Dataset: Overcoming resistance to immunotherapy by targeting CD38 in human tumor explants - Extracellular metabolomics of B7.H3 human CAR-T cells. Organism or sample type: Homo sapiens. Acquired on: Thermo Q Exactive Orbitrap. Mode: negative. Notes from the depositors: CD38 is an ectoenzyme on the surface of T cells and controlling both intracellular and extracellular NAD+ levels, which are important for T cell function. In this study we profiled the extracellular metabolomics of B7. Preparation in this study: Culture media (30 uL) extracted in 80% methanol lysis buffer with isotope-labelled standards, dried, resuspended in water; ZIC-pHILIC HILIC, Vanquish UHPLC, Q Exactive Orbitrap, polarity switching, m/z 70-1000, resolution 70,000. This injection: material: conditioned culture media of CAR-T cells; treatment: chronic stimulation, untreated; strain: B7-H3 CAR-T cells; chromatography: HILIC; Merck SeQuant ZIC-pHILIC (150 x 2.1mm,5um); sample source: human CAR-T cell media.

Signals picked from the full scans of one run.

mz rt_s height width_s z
260.048 488 2.5e5 31 -
71.014 489 2.6e6 12 -
102.056 489 1.7e6 14 -
360.062 489 6.8e5 12 -
288.052 489 4.6e5 25 -
379.088 489 3.4e5 25 -
344.102 489 3.2e5 9 -
348.062 489 3.2e5 26 -
304.042 491 1.4e6 9 -
172.001 491 4.9e5 17 -
539.122 491 3.7e5 7 -
122.024 491 2.7e5 82 -
225.040 491 2.5e5 43 -
343.088 492 7.4e5 12 -
408.028 492 4.7e5 12 -
116.983 492 4.0e5 31 -
319.067 492 3.8e5 24 -
336.074 492 3.7e5 10 -
183.029 492 2.9e5 35 -
151.984 492 2.5e5 14 -
204.998 492 2.4e5 15 -
330.051 493 7.2e5 23 -
417.010 493 3.9e5 8 -
372.970 493 3.4e5 12 -
190.072 493 3.4e5 9 -
447.061 493 3.3e5 9 -
455.047 493 2.6e5 8 -
365.035 494 6.9e5 15 -
478.137 494 6.7e5 10 -
326.091 494 4.7e5 8 -
375.056 494 2.8e5 18 -
409.025 495 1.8e6 13 1
362.053 495 5.5e5 8 -
487.002 495 4.6e5 9 -
243.050 496 1.3e6 31 -
96.977 496 7.6e5 73 -
362.986 496 6.7e5 9 -
370.061 496 5.5e5 10 -
344.975 496 4.8e5 9 -
165.019 496 4.7e5 29 -
389.072 496 4.7e5 29 -
462.105 496 4.5e5 8 -
198.954 496 3.7e5 23 -
482.115 496 2.7e5 9 -
433.079 496 2.5e5 20 -
368.124 497 8.7e5 9 -
345.027 497 7.4e5 18 1
363.073 497 4.9e5 12 -
355.051 497 4.8e5 25 -
173.082 497 4.5e5 9 -
232.924 497 4.3e5 12 -
425.074 497 3.7e5 10 -
166.034 497 3.6e5 12 -
272.077 497 3.0e5 16 -
100.040 497 3.0e5 37 -
353.035 497 3.0e5 16 -
377.062 497 2.8e5 7 -
200.056 499 2.4e6 14 -
454.119 499 6.4e5 10 1
200.067 499 6.3e5 12 -
480.153 499 4.9e5 9 -
394.061 499 2.6e5 14 -
216.051 499 2.5e5 39 -
381.084 500 1.2e6 12 -
346.117 500 4.4e5 7 -
179.018 500 3.9e5 14 -
380.088 500 3.6e5 12 -
380.100 500 3.4e5 12 -
396.095 500 3.2e5 14 -
434.111 500 3.0e5 9 -
372.114 500 2.7e5 12 -
245.114 501 1.4e6 10 1
117.036 501 6.3e5 18 -
451.125 501 4.1e5 10 -
309.099 501 2.8e5 12 -
134.017 501 2.6e5 18 -
136.033 502 2.6e6 8 -
203.053 502 2.3e6 9 -
370.140 502 1.6e6 9 -
495.115 502 1.6e6 12 1
350.089 502 8.5e5 10 1
114.031 502 7.0e5 16 -
494.119 502 3.9e5 12 -
97.004 502 2.9e5 12 -
369.084 502 2.8e5 14 -
96.969 503 1.3e6 5 -
260.979 503 8.5e5 14 -
227.114 503 8.4e5 10 -
363.022 503 7.7e5 14 -
140.919 503 7.6e5 12 -
345.103 503 6.8e5 21 -
294.082 503 4.6e5 10 -
180.842 503 4.1e5 7 -
372.012 503 4.1e5 9 -
206.071 503 3.5e5 10 -
391.115 503 2.9e5 7 -
134.894 504 2.1e6 5 -
201.040 504 1.5e6 32 -
76.970 504 1.4e6 69 -
207.068 504 1.2e6 12 -
163.061 504 8.1e5 12 -
370.014 504 5.4e5 9 -
282.975 504 4.6e5 6 -
475.110 504 3.4e5 10 -
236.962 504 2.6e5 7 -
238.960 504 2.4e5 6 -
272.943 506 2.3e6 8 1
270.945 506 1.9e6 9 1
260.943 506 7.9e5 9 -
142.917 506 7.8e5 12 -
226.938 506 6.2e5 8 -
239.030 506 5.8e5 6 -
280.977 506 4.8e5 6 -
290.990 506 4.3e5 8 -
364.971 506 4.2e5 7 -
124.040 506 4.2e5 81 -
222.764 506 4.0e5 10 -
366.969 506 3.8e5 8 -
252.883 506 3.5e5 8 -
254.881 506 3.5e5 8 -
130.051 506 3.2e5 13 -
248.944 506 3.1e5 6 -
122.072 506 3.0e5 8 -
365.083 506 3.0e5 8 -
212.056 507 2.4e6 8 1
354.108 507 2.2e6 6 -
284.048 507 1.2e6 10 -
258.945 507 9.2e5 8 -
178.815 507 6.7e5 9 -
224.940 507 6.0e5 12 -
176.817 507 4.7e5 8 -
178.844 507 4.5e5 9 -
189.004 507 4.4e5 29 -
288.992 507 3.9e5 12 -
163.017 507 3.9e5 5 -
128.983 507 3.9e5 15 -
304.680 507 3.8e5 8 -
246.946 507 3.8e5 6 -
180.813 507 3.3e5 6 -
316.067 507 3.0e5 6 -
268.929 507 3.0e5 7 -
208.934 507 2.9e5 10 -
302.682 507 2.7e5 6 -
249.024 507 2.5e5 20 -
270.927 507 2.4e5 8 -
345.074 507 2.4e5 7 -
136.891 508 1.4e6 15 -
331.053 508 7.1e5 6 -
172.072 508 6.7e5 15 -
117.036 508 4.6e5 14 -
306.677 508 2.8e5 6 -
195.051 508 2.5e5 6 -
199.805 509 1.5e6 11 -
268.017 509 6.3e5 9 -
222.999 509 4.1e5 10 -
333.068 509 3.9e5 5 -
316.980 509 3.7e5 7 -
195.810 510 2.2e6 11 -
269.013 510 2.0e6 10 -
340.077 510 1.9e6 10 -
162.839 510 1.5e6 16 -
245.043 510 1.4e6 12 -
238.007 510 8.9e5 11 -
242.950 510 6.0e5 9 -
244.948 510 5.2e5 10 -
334.991 510 4.9e5 6 -
244.966 510 4.9e5 7 -
164.836 510 4.8e5 14 -
429.068 510 3.9e5 7 -
224.762 510 3.8e5 12 -
334.057 510 3.2e5 7 -
135.034 511 2.4e6 11 -
216.953 511 1.6e6 7 -
214.956 511 1.2e6 9 -
321.043 511 1.2e6 8 -
245.125 511 7.7e5 11 -
246.964 511 6.1e5 7 -
301.077 511 5.5e5 7 -
165.049 511 5.3e5 8 -
144.030 511 5.3e5 51 -
331.088 511 5.0e5 5 -
191.037 511 4.4e5 13 -
276.040 511 3.4e5 13 -
271.066 512 1.9e6 7 -
163.017 512 1.5e6 10 -
160.842 512 1.5e6 17 -
351.054 512 1.3e6 7 1
192.988 512 1.2e6 10 -
343.033 512 5.6e5 7 -
299.061 514 2.6e6 8 -
349.038 514 2.1e6 8 1
341.018 514 1.9e6 8 -
313.022 514 1.5e6 8 -
233.047 514 1.3e6 9 -
371.028 514 5.5e5 8 -
135.894 514 5.2e5 15 -
266.930 514 4.6e5 9 -
219.175 514 4.3e5 7 -
162.969 514 3.4e5 10 -
413.037 514 3.3e5 8 -
277.037 515 1.8e6 11 -
266.998 515 1.3e6 14 -
369.013 515 9.1e5 11 -
386.089 515 8.9e5 6 -
161.026 515 8.8e5 8 -
305.032 515 8.6e5 16 -
304.048 515 8.2e5 9 -
101.005 515 6.5e5 5 -
222.980 515 5.0e5 9 -
419.066 515 4.7e5 8 -
266.001 515 4.2e5 14 -
332.042 515 4.1e5 10 -
262.061 516 2.4e6 8 -
293.068 516 2.2e6 8 -
363.037 516 2.0e6 8 -
203.036 516 1.4e6 6 -
220.983 516 1.4e6 10 -
449.074 516 1.1e6 13 -
247.026 516 1.0e6 7 -
76.970 516 7.9e5 10 -
361.057 516 5.8e5 6 -
189.021 516 5.7e5 16 -
325.058 516 4.0e5 7 -
76.763 516 3.8e5 8 -
85.009 516 3.2e5 5 -
85.009 516 2.6e5 8 -
203.019 516 2.5e5 11 -
189.040 517 2.6e6 9 -
343.088 517 2.4e6 6 -
315.092 517 2.0e6 7 -
369.120 517 1.5e6 7 -
495.096 517 1.2e6 5 -
447.061 517 1.2e6 5 -
185.009 517 9.9e5 10 -
290.056 517 9.1e5 7 -
477.068 517 9.0e5 9 -
218.051 517 8.4e5 7 -
246.056 517 8.4e5 22 -
132.867 517 7.8e5 40 -
467.101 517 7.2e5 6 -
497.112 517 6.4e5 7 -
247.062 517 5.8e5 5 -
317.031 517 5.2e5 13 -
307.083 517 4.5e5 7 -
243.069 517 4.1e5 11 -
343.051 517 3.8e5 29 -
362.041 517 3.3e5 13 -
493.100 518 1.3e6 7 -
228.993 518 1.1e6 9 -
216.050 518 7.2e5 9 -
525.107 518 7.0e5 5 -
447.031 518 5.4e5 8 -
455.047 518 5.1e5 5 -
150.886 518 4.3e5 5 -
199.024 518 3.2e5 16 -
262.056 519 1.7e6 7 -
279.072 519 1.3e6 16 -
539.122 519 9.0e5 6 -
203.103 519 6.5e5 8 -
449.029 519 6.0e5 7 -
138.875 519 5.8e5 6 -
134.865 519 5.4e5 30 -
96.922 519 5.1e5 18 -
136.877 519 4.9e5 7 -
506.058 519 4.8e5 8 -
190.072 519 4.8e5 8 -
208.985 519 3.6e5 8 -
153.019 519 3.6e5 6 -
247.040 519 3.3e5 14 -
551.105 519 2.9e5 7 -
94.925 520 2.4e6 26 -
282.033 520 1.2e6 9 -
309.045 520 1.0e6 10 -
128.892 520 9.5e5 11 -
471.078 520 9.3e5 7 -
507.055 520 7.6e5 9 -
245.077 520 5.3e5 10 -
217.082 520 3.7e5 6 -
360.010 520 3.0e5 5 -
318.010 522 1.7e6 10 -
130.889 522 9.5e5 10 -
292.103 522 8.0e5 9 -
132.886 522 4.8e5 6 -
286.911 522 4.7e5 10 -
232.924 522 4.4e5 8 -
108.902 522 4.2e5 13 -
470.082 522 4.1e5 6 -
230.012 523 4.6e5 7 -
114.027 523 3.7e5 14 -
275.053 524 1.4e6 19 -
228.064 524 1.1e6 17 -
158.993 524 3.5e5 16 -
118.050 525 1.8e6 3 -
291.035 525 1.7e6 7 -
128.029 525 8.5e5 16 -
361.006 525 8.1e5 18 -
144.994 525 7.4e5 13 -
126.998 525 4.3e5 10 -
95.014 525 3.5e5 14 -
112.999 526 1.9e6 14 -
145.006 526 1.7e6 16 -
145.060 526 1.4e6 10 -
332.066 526 1.3e6 10 -
155.011 526 8.8e5 30 -
147.021 526 6.8e5 14 -
112.040 526 6.3e5 14 -
230.061 526 3.8e5 9 -
326.064 527 1.7e6 14 -
174.045 527 1.7e6 11 -
222.991 527 1.6e6 10 -
178.051 527 1.2e6 19 -
145.023 527 1.0e6 13 -
214.012 527 8.4e5 15 -
145.025 527 8.2e5 7 -
145.002 527 7.3e5 9 -
156.030 527 6.2e5 7 -
112.987 527 6.0e5 14 -
554.158 527 4.9e5 10 -
162.842 527 4.3e5 7 -
208.934 528 1.5e6 15 -
285.025 528 8.0e5 19 -
210.931 528 6.5e5 17 -
130.957 528 4.7e5 22 -
280.049 530 1.2e6 11 -
187.024 530 1.1e6 13 -
114.019 530 9.6e5 14 -
857.350 530 7.3e5 9 2
178.975 530 6.7e5 10 -
127.998 530 5.4e5 17 -
395.096 530 5.0e5 13 -
402.085 530 4.3e5 14 -
158.082 531 2.5e6 17 -
192.066 531 2.3e6 17 -
309.102 531 2.3e6 11 -
88.004 531 2.1e6 23 -
129.055 531 1.9e6 29 -
215.014 531 1.8e6 19 -
534.217 531 1.1e6 10 -
151.026 531 1.1e6 18 -
129.032 531 8.3e5 16 -
102.019 531 6.5e5 25 -
74.940 531 5.5e5 11 -
249.024 531 5.4e5 17 -
215.069 532 1.4e6 15 -
228.993 532 1.4e6 13 -
112.015 532 1.1e6 11 -
363.037 532 1.1e6 9 -
391.032 532 1.1e6 5 -
263.096 532 1.0e6 16 -
116.035 532 1.0e6 23 -
234.061 532 7.6e5 16 -
145.034 532 7.2e5 14 -
154.998 532 7.1e5 29 -
138.019 532 7.1e5 10 -
103.999 532 4.7e5 8 -
212.020 533 1.6e6 10 -
72.943 533 1.6e6 11 -
166.009 533 1.5e6 11 -
233.043 533 8.2e5 17 -
216.944 533 7.5e5 14 -
217.114 533 7.0e5 15 -
371.083 533 6.6e5 8 -
275.040 533 6.0e5 11 -
344.075 533 4.8e5 8 -
157.008 533 4.6e5 18 -
305.051 534 1.7e6 31 -
123.061 534 1.5e6 11 -
155.059 534 1.3e6 10 -
70.946 534 1.2e6 15 -
168.024 534 1.1e6 10 -
125.001 534 1.0e6 21 -
74.025 534 1.0e6 14 -
183.006 534 9.8e5 14 -
241.029 534 9.8e5 15 -
190.039 534 9.5e5 11 -
293.075 534 8.4e5 10 -
334.125 534 7.2e5 16 -
217.116 534 6.2e5 9 -
383.046 534 5.4e5 6 -
170.045 534 5.1e5 11 -
335.050 534 4.8e5 5 -
242.051 535 2.5e6 10 -
199.019 535 2.3e6 21 -
801.834 535 2.1e6 8 2
291.071 535 1.9e6 8 -
323.061 535 1.9e6 32 -
403.081 535 1.8e6 24 1
128.040 535 1.2e6 17 -
142.051 535 1.2e6 36 -
176.056 535 9.7e5 8 -
166.038 535 9.0e5 7 -
237.061 535 8.5e5 13 -
158.046 535 8.1e5 18 -
146.045 535 7.4e5 13 -
362.090 535 7.3e5 6 -
110.072 535 7.0e5 15 -
201.017 535 6.9e5 5 -
160.061 535 6.2e5 36 -
294.082 536 2.6e6 10 -
439.148 536 1.9e6 8 -
